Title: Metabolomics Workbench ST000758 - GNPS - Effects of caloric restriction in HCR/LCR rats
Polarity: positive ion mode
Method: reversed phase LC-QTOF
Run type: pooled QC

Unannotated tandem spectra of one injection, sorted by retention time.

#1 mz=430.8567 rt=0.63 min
107.083 [10] 119.085 [76] 129.054 [14] 133.066 [100] 135.079 [31] 261.114 [5] 279.119 [15] 297.127 [69] 413.201 [25] 413.224 [19] 414.198 [25] 414.228 [19]

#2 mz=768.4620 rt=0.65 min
415.211 [10] 432.235 [6] 453.167 [74] 454.169 [100]

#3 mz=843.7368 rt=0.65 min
411.240 [5] 415.193 [5] 416.211 [8] 427.138 [5] 429.192 [5] 429.236 [13] 429.311 [5] 453.166 [100] 454.167 [13] 454.179 [4] 455.171 [10] 456.172 [20] 457.169 [13]

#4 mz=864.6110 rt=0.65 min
119.085 [16] 415.212 [100] 416.217 [55] 417.221 [26] 432.228 [32] 432.245 [30] 433.191 [11] 433.236 [18] 434.249 [28] 437.198 [50] 448.244 [8] 449.187 [15] 449.227 [10] 450.184 [25] 450.244 [9] 453.158 [44] 454.170 [17] 455.174 [11]

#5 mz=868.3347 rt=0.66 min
453.165 [100] 454.169 [93]

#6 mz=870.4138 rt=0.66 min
453.167 [22] 454.170 [43] 455.168 [100] 456.170 [75]

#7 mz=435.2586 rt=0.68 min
119.086 [26] 120.089 [28] 121.092 [7] 135.080 [11] 136.084 [8] 137.087 [5] 283.144 [6] 284.145 [4] 417.221 [5] 418.220 [100]

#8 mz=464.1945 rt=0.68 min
259.012 [3] 273.221 [4] 335.044 [9] 391.106 [54] 408.099 [3] 415.210 [4] 447.170 [100] 447.307 [9] 447.324 [4] 464.194 [15]

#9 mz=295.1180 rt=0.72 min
67.056 [4] 79.056 [3] 81.035 [4] 81.070 [4] 93.070 [4] 107.086 [3] 121.101 [4] 133.064 [8] 133.102 [5] 135.117 [5] 147.115 [3] 151.111 [11] 161.131 [5] 179.142 [18] 231.211 [3] 259.206 [5] 277.215 [100] 295.118 [3]

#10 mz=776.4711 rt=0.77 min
119.085 [10] 135.081 [3] 281.140 [5] 362.269 [3] 415.212 [100] 432.238 [28] 453.170 [6] 454.172 [8] 455.167 [16] 456.170 [14] 776.467 [6]

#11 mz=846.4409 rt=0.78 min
119.086 [10] 281.138 [7] 415.211 [100] 432.238 [29] 846.442 [11]

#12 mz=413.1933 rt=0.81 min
105.069 [4] 111.044 [3] 119.085 [6] 133.064 [74] 135.075 [5] 145.105 [3] 151.073 [9] 157.104 [3] 171.114 [3] 185.096 [6] 245.113 [6] 263.125 [5] 279.124 [27] 353.191 [4] 378.271 [3] 395.182 [6] 396.300 [6] 413.198 [100]
